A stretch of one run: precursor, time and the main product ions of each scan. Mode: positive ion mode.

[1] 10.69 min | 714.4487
mass 133.0868; I 0.020 / mass 227.1216; I 0.024 / mass 243.1178; I 0.036 / mass 271.1510; I 0.022 / mass 275.0769; I 0.025 / mass 347.1755; I 0.023 / mass 375.1943; I 0.038 / mass 376.2017; I 0.020 / mass 392.1767; I 0.018 / mass 463.2429; I 0.033
mass 710.4958; I 0.040 / mass 711.4938; I 0.063 / mass 712.8851; I 0.018 / mass 714.4467; I 1.000

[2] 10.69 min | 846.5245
mass 135.1201; I 0.089 / mass 199.0903; I 0.080 / mass 232.0910; I 0.065 / mass 299.0673; I 0.063 / mass 315.1770; I 0.078 / mass 331.1729; I 0.089 / mass 419.2198; I 0.063 / mass 567.2854; I 0.072 / mass 595.3283; I 0.085 / mass 693.9916; I 0.068
mass 808.0005; I 0.068 / mass 842.5366; I 0.072 / mass 842.5842; I 0.261 / mass 846.5248; I 1.000

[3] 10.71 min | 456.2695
mass 87.0399; I 0.142 / mass 89.0615; I 0.134 / mass 166.0932; I 0.142 / mass 171.0784; I 0.183 / mass 188.1058; I 0.154 / mass 245.0933; I 0.126 / mass 326.2099; I 0.150 / mass 348.2009; I 0.134 / mass 389.2090; I 0.134 / mass 389.7382; I 0.406
mass 405.2317; I 0.130 / mass 445.2629; I 0.146 / mass 453.3441; I 0.159 / mass 456.2733; I 1.000

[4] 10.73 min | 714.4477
mass 110.0934; I 0.023 / mass 121.0635; I 0.054 / mass 147.0784; I 0.024 / mass 199.0894; I 0.036 / mass 233.1972; I 0.031 / mass 277.2184; I 0.023 / mass 287.1354; I 0.030 / mass 391.1869; I 0.031 / mass 708.9434; I 0.054 / mass 710.4896; I 0.028
mass 711.4232; I 0.060 / mass 711.5215; I 0.027 / mass 711.9103; I 0.026 / mass 714.4470; I 1.000

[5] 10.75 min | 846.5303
mass 89.0608; I 0.046 / mass 243.1148; I 0.110 / mass 257.1576; I 0.043 / mass 271.1572; I 0.042 / mass 277.2228; I 0.061 / mass 287.1370; I 0.046 / mass 322.8785; I 0.042 / mass 479.2510; I 0.065 / mass 507.2723; I 0.075 / mass 807.9802; I 0.063
mass 842.5703; I 0.082 / mass 843.5677; I 0.069 / mass 843.9185; I 0.048 / mass 846.5227; I 1.000

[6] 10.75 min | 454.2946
mass 89.0578; I 0.321 / mass 117.0795; I 0.252 / mass 121.0581; I 0.275 / mass 133.0845; I 0.305 / mass 135.0862; I 0.252 / mass 166.0882; I 0.382 / mass 227.0962; I 0.290 / mass 233.2018; I 0.282 / mass 277.2150; I 0.282 / mass 282.1778; I 0.237
mass 315.1938; I 0.305 / mass 378.7276; I 0.260 / mass 451.2402; I 0.275 / mass 451.2879; I 1.000

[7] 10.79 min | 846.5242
mass 134.0905; I 0.077 / mass 169.0865; I 0.056 / mass 230.9288; I 0.052 / mass 233.1876; I 0.058 / mass 243.1176; I 0.061 / mass 287.1314; I 0.063 / mass 435.2251; I 0.094 / mass 479.2418; I 0.060 / mass 523.2723; I 0.053 / mass 611.3325; I 0.052
mass 713.4233; I 0.064 / mass 808.0014; I 0.110 / mass 842.5809; I 0.146 / mass 846.5318; I 1.000

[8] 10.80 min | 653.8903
mass 209.1009; I 0.275 / mass 277.2145; I 0.333 / mass 387.2408; I 0.201 / mass 451.7599; I 0.201 / mass 489.5044; I 0.196 / mass 587.3383; I 0.259 / mass 589.3151; I 0.328 / mass 589.8129; I 0.296 / mass 642.9013; I 0.937 / mass 643.4037; I 1.000
mass 643.9000; I 0.862 / mass 645.3835; I 0.704 / mass 645.8933; I 0.587 / mass 646.3803; I 0.206

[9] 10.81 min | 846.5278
mass 175.0991; I 0.040 / mass 274.1299; I 0.043 / mass 316.1738; I 0.057 / mass 390.9658; I 0.042 / mass 409.8620; I 0.040 / mass 507.3029; I 0.047 / mass 523.2705; I 0.046 / mass 568.3013; I 0.055 / mass 639.3474; I 0.040 / mass 807.9960; I 0.071
mass 841.2726; I 0.042 / mass 842.5904; I 0.149 / mass 843.5806; I 0.083 / mass 846.5295; I 1.000

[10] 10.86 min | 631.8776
mass 121.0611; I 0.210 / mass 133.0810; I 0.220 / mass 233.1883; I 0.201 / mass 277.2165; I 0.318 / mass 565.8195; I 0.224 / mass 567.2955; I 0.299 / mass 581.3510; I 0.234 / mass 620.8939; I 0.378 / mass 621.3892; I 1.000 / mass 621.8943; I 0.304
mass 623.3610; I 0.411 / mass 623.8668; I 0.472 / mass 628.3867; I 0.248 / mass 629.2941; I 0.210

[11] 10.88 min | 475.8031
mass 89.0597; I 0.690 / mass 121.0650; I 0.464 / mass 131.0726; I 0.417 / mass 166.0901; I 0.417 / mass 210.1172; I 0.655 / mass 242.8482; I 0.369 / mass 254.1351; I 0.369 / mass 276.1559; I 0.607 / mass 400.2771; I 0.357 / mass 408.7516; I 1.000
mass 409.2543; I 0.857 / mass 411.2361; I 0.810 / mass 454.1700; I 0.548 / mass 459.2801; I 0.560

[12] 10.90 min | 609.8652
mass 121.0634; I 0.429 / mass 133.0859; I 0.222 / mass 165.0863; I 0.187 / mass 277.2032; I 0.197 / mass 513.2584; I 0.212 / mass 543.3162; I 0.242 / mass 545.2900; I 0.298 / mass 598.8784; I 0.455 / mass 599.3772; I 1.000 / mass 599.8671; I 0.571
mass 601.3492; I 0.914 / mass 601.8535; I 0.783 / mass 602.3468; I 0.263 / mass 607.8824; I 0.207

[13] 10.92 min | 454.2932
mass 89.0583; I 0.600 / mass 114.1328; I 0.446 / mass 121.0621; I 0.631 / mass 184.8914; I 0.415 / mass 244.1527; I 0.815 / mass 287.1555; I 0.539 / mass 326.2062; I 0.738 / mass 326.7041; I 0.508 / mass 389.2208; I 0.723 / mass 389.7200; I 0.492
mass 408.2064; I 0.477 / mass 409.7502; I 0.477 / mass 451.2915; I 0.938 / mass 452.2956; I 1.000

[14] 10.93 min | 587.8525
mass 121.0647; I 0.577 / mass 124.9958; I 0.346 / mass 177.1077; I 0.664 / mass 210.1130; I 0.385 / mass 277.2173; I 0.356 / mass 452.2652; I 0.356 / mass 493.3130; I 0.423 / mass 520.7946; I 0.808 / mass 521.7974; I 0.433 / mass 523.7698; I 0.635
mass 576.8668; I 0.808 / mass 579.3351; I 0.779 / mass 579.8398; I 1.000 / mass 584.3754; I 0.683

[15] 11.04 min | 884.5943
mass 89.0588; I 0.149 / mass 121.0636; I 0.137 / mass 133.0850; I 0.097 / mass 149.1369; I 0.047 / mass 221.1346; I 0.068 / mass 233.1900; I 0.123 / mass 277.2148; I 0.117 / mass 278.2196; I 0.062 / mass 297.1339; I 0.046 / mass 439.1680; I 0.053
mass 714.4321; I 0.047 / mass 757.4548; I 0.047 / mass 871.5275; I 0.105 / mass 884.5900; I 1.000

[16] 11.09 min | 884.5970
mass 87.0445; I 0.043 / mass 89.0553; I 0.060 / mass 90.0624; I 0.040 / mass 121.0636; I 0.070 / mass 133.0840; I 0.070 / mass 163.1118; I 0.040 / mass 177.1123; I 0.046 / mass 233.1863; I 0.124 / mass 234.1925; I 0.067 / mass 277.2152; I 0.225
mass 867.5565; I 0.048 / mass 868.5660; I 0.081 / mass 871.5452; I 0.136 / mass 884.5960; I 1.000

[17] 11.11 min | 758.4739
mass 127.0369; I 0.060 / mass 331.1737; I 0.026 / mass 419.2299; I 0.019 / mass 435.2109; I 0.033 / mass 507.2789; I 0.040 / mass 523.2714; I 0.038 / mass 646.3808; I 0.020 / mass 685.3737; I 0.032 / mass 753.5141; I 0.024 / mass 754.5233; I 0.043
mass 755.5118; I 0.076 / mass 755.5618; I 0.028 / mass 756.4158; I 0.022 / mass 758.4737; I 1.000

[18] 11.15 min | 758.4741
mass 89.0548; I 0.038 / mass 155.0632; I 0.024 / mass 171.0631; I 0.028 / mass 199.0928; I 0.075 / mass 216.0945; I 0.025 / mass 271.1396; I 0.027 / mass 287.1400; I 0.035 / mass 301.1667; I 0.026 / mass 331.1789; I 0.038 / mass 435.2199; I 0.028
mass 685.3865; I 0.040 / mass 754.5212; I 0.105 / mass 755.5223; I 0.030 / mass 758.4738; I 1.000

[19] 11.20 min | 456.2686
mass 177.1121; I 0.197 / mass 188.1084; I 0.204 / mass 199.0892; I 0.182 / mass 232.1502; I 0.234 / mass 233.1841; I 0.197 / mass 296.9917; I 0.197 / mass 305.1541; I 0.182 / mass 355.0703; I 0.241 / mass 407.2018; I 0.219 / mass 409.7711; I 0.204
mass 443.2257; I 0.263 / mass 445.7794; I 0.255 / mass 453.7480; I 0.212 / mass 456.2668; I 1.000

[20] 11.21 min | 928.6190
mass 89.0597; I 0.199 / mass 117.0870; I 0.087 / mass 149.0964; I 0.087 / mass 150.0620; I 0.087 / mass 233.1868; I 0.182 / mass 235.9699; I 0.105 / mass 243.1174; I 0.094 / mass 277.2148; I 0.227 / mass 347.7927; I 0.094 / mass 628.6720; I 0.112
mass 871.4824; I 0.115 / mass 911.5330; I 0.094 / mass 924.0201; I 0.136 / mass 928.6278; I 1.000

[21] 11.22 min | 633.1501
mass 223.0619; I 0.274 / mass 225.0426; I 0.253 / mass 226.0436; I 0.091 / mass 285.0070; I 0.090 / mass 287.0095; I 0.085 / mass 299.0555; I 0.100 / mass 300.0580; I 0.087 / mass 301.0588; I 0.109 / mass 356.0627; I 0.110 / mass 357.0618; I 0.146
mass 371.1062; I 0.074 / mass 372.1060; I 0.119 / mass 373.0977; I 0.218 / mass 633.1487; I 1.000

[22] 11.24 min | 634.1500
mass 223.0640; I 0.082 / mass 225.0445; I 0.161 / mass 226.0429; I 0.098 / mass 227.0389; I 0.065 / mass 287.0048; I 0.067 / mass 299.0680; I 0.075 / mass 301.0560; I 0.092 / mass 357.0664; I 0.125 / mass 358.0685; I 0.073 / mass 372.1025; I 0.075
mass 373.0967; I 0.141 / mass 374.0958; I 0.104 / mass 448.1143; I 0.060 / mass 634.1494; I 1.000

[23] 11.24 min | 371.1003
mass 92.0581; I 0.087 / mass 121.0640; I 0.084 / mass 167.0579; I 0.100 / mass 267.9939; I 0.093 / mass 268.9810; I 0.190 / mass 283.0353; I 0.093 / mass 285.0109; I 0.610 / mass 286.0074; I 0.122 / mass 287.0073; I 0.230 / mass 304.0162; I 0.100
mass 355.0697; I 1.000 / mass 356.0699; I 0.259 / mass 369.2805; I 0.112 / mass 371.1029; I 0.159

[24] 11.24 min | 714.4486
mass 89.0605; I 0.024 / mass 199.0908; I 0.021 / mass 215.0925; I 0.023 / mass 347.1614; I 0.027 / mass 375.1910; I 0.020 / mass 391.1870; I 0.030 / mass 435.2233; I 0.027 / mass 479.2425; I 0.023 / mass 641.3431; I 0.031 / mass 642.3517; I 0.021
mass 710.4935; I 0.025 / mass 711.4880; I 0.051 / mass 712.5206; I 0.026 / mass 714.4465; I 1.000

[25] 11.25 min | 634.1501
mass 223.0623; I 0.128 / mass 224.0616; I 0.086 / mass 225.0419; I 0.130 / mass 225.0578; I 0.095 / mass 287.0105; I 0.070 / mass 299.0600; I 0.112 / mass 301.0598; I 0.089 / mass 358.0652; I 0.070 / mass 371.0985; I 0.072 / mass 372.0991; I 0.141
mass 373.0955; I 0.158 / mass 374.1010; I 0.096 / mass 375.0919; I 0.073 / mass 634.1505; I 1.000

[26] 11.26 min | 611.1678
mass 223.0612; I 0.523 / mass 225.0414; I 0.225 / mass 285.0110; I 0.350 / mass 299.0590; I 0.350 / mass 355.0713; I 0.631 / mass 356.0667; I 0.400 / mass 357.0652; I 0.230 / mass 359.0247; I 0.247 / mass 371.0981; I 1.000 / mass 372.0994; I 0.384
mass 373.0963; I 0.355 / mass 445.1240; I 0.187 / mass 609.3400; I 0.237 / mass 609.3714; I 0.228

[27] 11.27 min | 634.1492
mass 225.0567; I 0.106 / mass 227.0421; I 0.076 / mass 268.9899; I 0.068 / mass 287.0082; I 0.120 / mass 301.0525; I 0.054 / mass 356.0645; I 0.083 / mass 357.0611; I 0.104 / mass 358.0703; I 0.072 / mass 372.0996; I 0.089 / mass 373.1024; I 0.143
mass 374.0928; I 0.079 / mass 375.1009; I 0.052 / mass 632.3771; I 0.052 / mass 634.1497; I 1.000

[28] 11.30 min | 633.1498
mass 90.9775; I 0.080 / mass 223.0570; I 0.144 / mass 225.0413; I 0.160 / mass 225.0675; I 0.183 / mass 226.0441; I 0.109 / mass 285.0056; I 0.202 / mass 299.0601; I 0.183 / mass 355.0672; I 0.090 / mass 356.0597; I 0.152 / mass 357.0665; I 0.106
mass 371.0959; I 0.082 / mass 373.0957; I 0.205 / mass 445.1175; I 0.085 / mass 633.1492; I 1.000

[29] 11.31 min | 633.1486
mass 85.0630; I 0.097 / mass 169.0168; I 0.086 / mass 226.0508; I 0.100 / mass 228.9883; I 0.158 / mass 284.8117; I 0.093 / mass 285.0112; I 0.122 / mass 346.0012; I 0.097 / mass 357.0752; I 0.111 / mass 466.8816; I 0.143 / mass 469.3719; I 0.100
mass 597.3399; I 0.086 / mass 619.3967; I 0.090 / mass 624.7162; I 0.082 / mass 633.1473; I 1.000

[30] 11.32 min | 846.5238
mass 95.0480; I 0.048 / mass 175.9834; I 0.047 / mass 233.1952; I 0.048 / mass 406.2792; I 0.045 / mass 411.9349; I 0.051 / mass 713.4413; I 0.076 / mass 807.9977; I 0.215 / mass 827.5139; I 0.045 / mass 841.6346; I 0.045 / mass 842.5259; I 0.073
mass 842.5692; I 0.121 / mass 843.5668; I 0.116 / mass 844.7527; I 0.050 / mass 846.5247; I 1.000

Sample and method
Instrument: maXis 4G
Study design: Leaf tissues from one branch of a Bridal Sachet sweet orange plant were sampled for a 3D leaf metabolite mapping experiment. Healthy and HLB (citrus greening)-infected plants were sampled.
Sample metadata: run type: blank
Title: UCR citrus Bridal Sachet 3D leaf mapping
